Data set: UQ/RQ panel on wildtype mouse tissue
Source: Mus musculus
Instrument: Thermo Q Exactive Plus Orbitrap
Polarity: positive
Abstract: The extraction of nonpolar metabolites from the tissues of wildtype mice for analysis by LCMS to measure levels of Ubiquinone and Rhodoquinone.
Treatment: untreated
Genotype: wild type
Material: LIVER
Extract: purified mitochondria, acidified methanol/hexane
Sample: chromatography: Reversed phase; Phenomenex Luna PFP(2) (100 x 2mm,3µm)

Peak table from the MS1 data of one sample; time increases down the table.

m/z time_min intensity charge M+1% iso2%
678.690 9.72 1.7e4 - - -
621.754 9.72 4.4e4 - - -
631.781 9.72 4.3e4 - - -
753.557 9.72 2.5e4 - - -
691.739 9.72 2.4e4 - - -
611.721 9.72 2.3e4 - - -
626.759 9.72 2.3e4 - - -
666.665 9.72 1.9e4 - - -
797.437 9.72 1.8e4 - - -
700.754 9.72 1.7e4 - - -
902.514 9.73 4.0e4 - - -
623.740 9.73 3.2e4 1 64 -
689.721 9.73 2.3e4 - - -
733.568 9.73 2.3e4 - - -
658.698 9.73 2.2e4 - - -
872.006 9.73 1.7e4 - - -
662.717 9.73 1.6e4 - - -
871.468 9.73 3.1e4 - - -
986.428 9.73 2.2e4 - - -
823.591 9.73 2.0e4 - - -
871.002 9.73 1.8e4 - - -
657.986 9.73 1.8e4 - - -
699.760 9.73 1.6e4 - - -
870.486 9.73 4.0e4 - - -
889.007 9.73 2.5e4 - - -
839.469 9.73 2.5e4 - - -
849.984 9.73 2.3e4 - - -
690.725 9.73 2.1e4 - - -
679.690 9.73 2.1e4 - - -
909.513 9.73 5.2e4 - - -
929.480 9.73 5.0e4 1 66 -
912.526 9.73 3.7e4 - - -
604.538 9.73 3.6e4 - - -
801.046 9.73 2.8e4 - - -
728.563 9.73 2.7e4 - - -
627.770 9.73 1.9e4 - - -
620.158 9.73 1.7e4 - - -
890.526 9.74 5.8e4 - - -
935.435 9.74 3.3e4 - - -
968.938 9.74 2.3e4 - - -
933.955 9.74 2.2e4 - - -
621.656 9.74 2.1e4 - - -
702.194 9.74 1.6e4 - - -
937.547 9.74 3.8e4 - - -
763.631 9.74 3.1e4 - - -
828.024 9.74 3.0e4 - - -
888.978 9.74 2.8e4 - - -
685.397 9.74 2.7e4 - - -
610.741 9.74 2.5e4 - - -
994.404 9.74 2.4e4 - - -
620.668 9.74 1.9e4 - - -
751.526 9.74 1.9e4 - - -
729.417 9.74 1.8e4 - - -
867.986 9.74 4.2e4 - - -
821.933 9.74 3.6e4 - - -
763.621 9.74 3.6e4 - - -
972.402 9.74 3.3e4 - - -
826.047 9.74 3.3e4 - - -
918.960 9.74 2.8e4 - - -
817.022 9.74 2.7e4 - - -
730.572 9.74 2.4e4 - - -
944.960 9.74 2.3e4 - - -
990.400 9.74 2.1e4 - - -
943.960 9.74 1.9e4 - - -
668.619 9.74 1.7e4 - - -
900.486 9.74 5.3e4 - - -
879.987 9.74 4.5e4 - - -
931.493 9.74 4.2e4 - - -
866.986 9.74 4.0e4 - - -
874.968 9.74 3.6e4 - - -
842.966 9.74 3.5e4 - - -
981.394 9.74 3.3e4 - - -
955.511 9.74 2.9e4 - - -
968.398 9.74 2.8e4 - - -
933.460 9.74 2.7e4 - - -
800.043 9.74 2.6e4 - - -
907.991 9.74 2.5e4 - - -
913.965 9.74 2.2e4 - - -
811.034 9.74 1.7e4 - - -
801.498 9.74 1.6e4 - - -
929.499 9.75 4.8e4 - - -
980.372 9.75 4.8e4 - - -
855.979 9.75 4.6e4 - - -
850.964 9.75 4.6e4 - - -
960.356 9.75 4.5e4 1 69 58
883.972 9.75 4.3e4 - - -
868.972 9.75 3.9e4 1 79 84
777.517 9.75 3.7e4 - - -
614.627 9.75 3.7e4 - - -
873.974 9.75 3.5e4 - - -
841.975 9.75 3.4e4 - - -
886.981 9.75 3.3e4 1 73 -
955.497 9.75 2.9e4 - - -
934.933 9.75 2.8e4 - - -
889.996 9.75 2.8e4 - - -
915.950 9.75 2.7e4 - - -
840.974 9.75 2.7e4 - - -
775.604 9.75 2.5e4 - - -
932.937 9.75 2.5e4 - - -
911.970 9.75 2.5e4 - - -
921.375 9.75 2.4e4 - - -
978.386 9.75 2.3e4 - - -
928.958 9.75 2.3e4 - - -
992.393 9.75 2.1e4 - - -
998.422 9.75 2.0e4 - - -
940.953 9.75 1.9e4 - - -
736.588 9.75 1.9e4 - - -
828.512 9.75 4.8e4 - - -
910.523 9.75 4.8e4 - - -
876.994 9.75 4.7e4 - - -
872.469 9.75 4.5e4 2 67 -
849.964 9.75 4.5e4 - - -
882.962 9.75 4.0e4 - - -
841.958 9.75 3.8e4 - - -
875.976 9.75 3.5e4 - - -
932.471 9.75 3.4e4 - - -
902.761 9.75 3.3e4 - - -
898.974 9.75 3.3e4 - - -
822.582 9.75 3.2e4 - - -
924.500 9.75 3.1e4 - - -
860.986 9.75 2.9e4 - - -
901.969 9.75 2.5e4 - - -
966.421 9.75 2.4e4 - - -
923.957 9.75 2.2e4 - - -
949.939 9.75 2.1e4 - - -
942.953 9.75 2.1e4 - - -
963.412 9.75 2.1e4 - - -
632.644 9.75 1.8e4 - - -
918.463 9.75 5.5e4 - - -
904.468 9.75 4.7e4 - - -
872.718 9.75 4.5e4 - - -
881.974 9.75 4.5e4 - - -
862.977 9.75 4.1e4 - - -
864.982 9.75 4.1e4 - - -
839.444 9.75 4.0e4 2 85 -
857.970 9.75 3.9e4 - - -
816.023 9.75 3.8e4 2 103 -
950.326 9.75 3.7e4 - - -
891.988 9.75 3.6e4 1 88 88
863.980 9.75 3.6e4 - - -
802.037 9.75 3.3e4 - - -
831.427 9.75 3.1e4 - - -
859.982 9.75 3.0e4 - - -
952.326 9.75 2.8e4 - - -
805.550 9.75 2.8e4 - - -
888.992 9.75 2.5e4 - - -
929.957 9.75 2.4e4 1 86 -
781.013 9.75 2.1e4 - - -
882.970 9.75 5.0e4 - - -
878.985 9.75 4.5e4 - - -
865.978 9.75 4.0e4 - - -
880.990 9.75 3.8e4 - - -
912.536 9.75 3.8e4 - - -
930.493 9.75 3.7e4 - - -
871.990 9.75 3.3e4 - - -
813.030 9.75 2.7e4 - - -
922.383 9.75 2.6e4 - - -
845.975 9.75 2.6e4 - - -
779.569 9.75 2.1e4 - - -
776.518 9.76 5.8e4 - - -
906.482 9.76 5.7e4 2 57 -
804.025 9.76 5.6e4 1 69 38
747.574 9.76 5.5e4 - - -
840.425 9.76 5.4e4 - - -
716.519 9.76 5.1e4 - - -
841.445 9.76 5.0e4 - - -
895.475 9.76 4.7e4 1 87 -
816.541 9.76 4.0e4 - - -
868.981 9.76 3.9e4 - - -
877.983 9.76 3.7e4 - - -
856.959 9.76 3.7e4 - - -
733.550 9.76 3.3e4 - - -
904.986 9.76 3.2e4 - - -
847.964 9.76 3.0e4 - - -
890.998 9.76 2.9e4 - - -
949.327 9.76 2.8e4 - - -
886.762 9.76 2.7e4 - - -
846.967 9.76 2.6e4 - - -
782.025 9.76 2.1e4 - - -
897.981 9.76 2.1e4 - - -
835.953 9.76 2.1e4 - - -
995.407 9.76 2.1e4 - - -
941.948 9.76 1.9e4 - - -
954.778 9.76 5.3e4 - - -
847.449 9.76 5.1e4 - - -
908.502 9.76 5.1e4 - - -
750.509 9.76 4.7e4 1 45 -
803.015 9.76 4.6e4 - - -
828.032 9.76 4.4e4 - - -
795.577 9.76 4.3e4 - - -
852.970 9.76 3.8e4 - - -
844.478 9.76 3.8e4 2 107 -
867.970 9.76 3.5e4 - - -
921.494 9.76 2.8e4 - - -
838.950 9.76 2.7e4 - - -
905.972 9.76 2.5e4 - - -
902.768 9.76 2.5e4 - - -
900.966 9.76 2.3e4 - - -
604.197 9.76 2.2e4 - - -
788.036 9.76 2.1e4 - - -
824.601 9.76 2.1e4 - - -
830.980 9.76 2.1e4 - - -
702.535 9.76 1.8e4 - - -
774.598 9.76 5.8e4 - - -
842.467 9.76 5.0e4 - - -
930.480 9.76 4.5e4 - - -
855.971 9.76 3.8e4 - - -
829.005 9.76 3.7e4 - - -
980.358 9.76 3.5e4 - - -
753.532 9.76 3.3e4 - - -
861.975 9.76 3.2e4 - - -
848.956 9.76 3.1e4 - - -
603.199 9.76 2.3e4 - - -
818.030 9.76 2.2e4 - - -
873.714 9.76 2.2e4 - - -
927.945 9.76 1.7e4 - - -
764.751 9.76 5.5e4 - - -
790.010 9.76 4.9e4 - - -
880.967 9.76 4.0e4 - - -
919.473 9.76 3.8e4 - - -
900.747 9.76 3.5e4 - - -
893.000 9.76 3.2e4 - - -
754.556 9.76 2.9e4 - - -
835.965 9.76 2.7e4 - - -
820.949 9.76 2.4e4 - - -
807.033 9.76 2.2e4 - - -
726.510 9.76 2.2e4 - - -
832.991 9.76 2.0e4 - - -
602.195 9.76 1.8e4 - - -
831.986 9.76 1.8e4 - - -
757.561 9.77 5.8e4 - - -
853.987 9.77 3.7e4 - - -
826.465 9.77 3.2e4 - - -
776.008 9.77 2.4e4 - - -
707.364 9.77 2.0e4 - - -
786.024 9.77 1.6e4 - - -
828.531 9.77 5.0e4 - - -
718.535 9.77 3.6e4 - - -
852.987 9.77 3.1e4 - - -
948.502 9.77 3.1e4 - - -
828.013 9.77 3.0e4 - - -
850.992 9.77 2.4e4 - - -
820.014 9.77 2.0e4 - - -
720.551 9.77 2.0e4 - - -
848.617 9.77 1.8e4 - - -
658.261 9.77 1.6e4 - - -
830.576 9.77 3.8e4 - - -
931.491 9.77 3.7e4 - - -
955.774 9.77 3.7e4 - - -
900.731 9.77 3.5e4 - - -
730.563 9.77 3.1e4 - - -
795.026 9.77 2.8e4 - - -
763.496 9.77 2.5e4 - - -
936.503 9.77 2.3e4 - - -
871.981 9.77 2.1e4 - - -
827.023 9.77 2.1e4 - - -
677.226 9.77 2.0e4 - - -
789.626 9.78 5.6e4 - - -
867.987 9.78 2.6e4 - - -
817.011 9.78 2.4e4 - - -
883.982 9.78 2.3e4 - - -
930.782 9.78 2.2e4 - - -
957.351 9.78 1.9e4 - - -
797.016 9.78 1.8e4 - - -
811.021 9.78 1.7e4 - - -
626.205 9.78 1.6e4 - - -
803.479 9.78 5.8e4 - - -
923.509 9.78 3.7e4 - - -
840.573 9.78 3.3e4 - - -
967.395 9.78 2.8e4 - - -
842.000 9.78 2.8e4 - - -
754.563 9.78 2.5e4 - - -
826.556 9.78 2.4e4 - - -
842.971 9.78 2.0e4 - - -
860.983 9.78 2.0e4 - - -
819.030 9.78 1.9e4 - - -
862.987 9.78 1.9e4 - - -
839.583 9.78 5.8e4 - - -
763.599 9.78 5.0e4 - - -
911.566 9.78 4.6e4 - - -
934.498 9.78 2.4e4 - - -
719.541 9.78 2.2e4 - - -
789.017 9.78 2.2e4 - - -
748.559 9.78 2.1e4 - - -
840.981 9.78 2.0e4 - - -
702.526 9.78 1.7e4 - - -
940.478 9.78 4.1e4 - - -
845.001 9.78 3.2e4 - - -
830.557 9.78 2.8e4 - - -
836.958 9.78 1.9e4 - - -
678.229 9.78 1.7e4 - - -
834.943 9.78 1.6e4 - - -
828.543 9.79 4.6e4 - - -
619.310 9.79 4.6e4 - - -
931.474 9.79 3.1e4 - - -
801.512 9.79 3.0e4 - - -
955.492 9.79 1.7e4 - - -
897.479 9.79 5.2e4 - - -
890.462 9.79 5.1e4 - - -
906.610 9.79 3.2e4 - - -
828.000 9.79 3.1e4 - - -
814.686 9.79 2.8e4 - - -
971.421 9.79 2.4e4 - - -
869.978 9.79 2.0e4 - - -
851.989 9.79 1.9e4 - - -
723.510 9.79 1.8e4 - - -
703.528 9.79 1.7e4 - - -
995.428 9.79 1.6e4 - - -
764.151 9.79 3.4e4 - - -
663.336 9.79 3.3e4 - - -
920.483 9.79 2.1e4 - - -
929.500 9.79 3.3e4 - - -
937.469 9.79 3.1e4 - - -
602.521 9.80 4.9e4 - - -
907.494 9.80 3.6e4 - - -
804.549 9.80 3.2e4 - - -
968.480 9.80 2.4e4 - - -
965.480 9.80 2.2e4 - - -
736.580 9.80 1.6e4 - - -
914.448 9.80 4.7e4 - - -
966.491 9.80 3.4e4 - - -
928.493 9.80 2.9e4 - - -
872.713 9.80 2.8e4 - - -
949.325 9.80 2.5e4 - - -
895.478 9.80 2.5e4 - - -
825.455 9.80 2.2e4 - - -
992.484 9.80 1.8e4 - - -
653.545 9.80 5.2e4 - - -
631.556 9.80 3.4e4 - - -
883.445 9.80 2.6e4 - - -
605.548 9.80 5.1e4 - - -
950.295 9.81 2.7e4 - - -
831.435 9.81 2.2e4 - - -
613.518 9.81 1.7e4 - - -
948.301 9.81 3.8e4 - - -
861.570 9.81 3.2e4 - - -
763.597 9.81 3.1e4 - - -
816.555 9.81 2.7e4 - - -
937.457 9.81 2.7e4 - - -
912.556 9.81 2.5e4 - - -
830.562 9.81 2.4e4 - - -
950.325 9.81 2.1e4 - - -
906.454 9.81 1.7e4 - - -
940.487 9.81 4.5e4 - - -
862.448 9.81 2.6e4 - - -
765.816 9.82 3.5e4 - - -
893.473 9.82 3.4e4 - - -
862.431 9.82 2.2e4 - - -
606.553 9.82 2.1e4 - - -
845.511 9.82 1.6e4 - - -
878.512 9.82 3.3e4 - - -
984.284 9.82 3.2e4 1 97 -
880.421 9.82 5.4e4 - - -
829.545 9.82 1.8e4 - - -
898.478 9.82 4.6e4 - - -
872.469 9.82 3.8e4 - - -
947.311 9.82 3.7e4 - - -
795.573 9.82 2.9e4 - - -
750.517 9.82 2.2e4 - - -
675.224 9.82 1.7e4 - - -
789.627 9.83 3.7e4 - - -
883.562 9.83 3.4e4 - - -
879.515 9.83 2.9e4 - - -
947.498 9.83 2.1e4 - - -
986.301 9.83 2.1e4 1 69 -
847.465 9.83 1.9e4 - - -
830.421 9.83 1.8e4 - - -
926.515 9.83 5.4e4 - - -
980.312 9.83 3.2e4 - - -
870.469 9.83 1.9e4 - - -
924.502 9.83 4.9e4 - - -
983.282 9.83 3.9e4 - - -
655.565 9.83 2.9e4 - - -
753.535 9.83 2.6e4 - - -
641.546 9.83 2.2e4 - - -
654.551 9.83 2.2e4 - - -
826.563 9.83 2.2e4 - - -
764.979 9.83 1.7e4 - - -
896.467 9.83 5.0e4 - - -
946.315 9.83 4.3e4 - - -
979.470 9.83 1.8e4 - - -
899.482 9.84 4.1e4 - - -
901.505 9.84 3.8e4 - - -
873.485 9.84 2.1e4 - - -
928.478 9.84 1.7e4 - - -
877.529 9.84 4.0e4 - - -
903.573 9.84 2.8e4 - - -
945.324 9.84 1.9e4 - - -
976.365 9.84 1.8e4 - - -
886.565 9.84 5.5e4 - - -
863.437 9.84 1.7e4 - - -
982.295 9.84 4.7e4 - - -
980.278 9.84 3.6e4 - - -
795.579 9.84 2.1e4 - - -
822.591 9.84 2.0e4 - - -
923.490 9.84 1.9e4 - - -
862.571 9.84 1.9e4 - - -
944.319 9.85 4.0e4 - - -
882.451 9.85 3.5e4 - - -
869.473 9.85 1.7e4 - - -
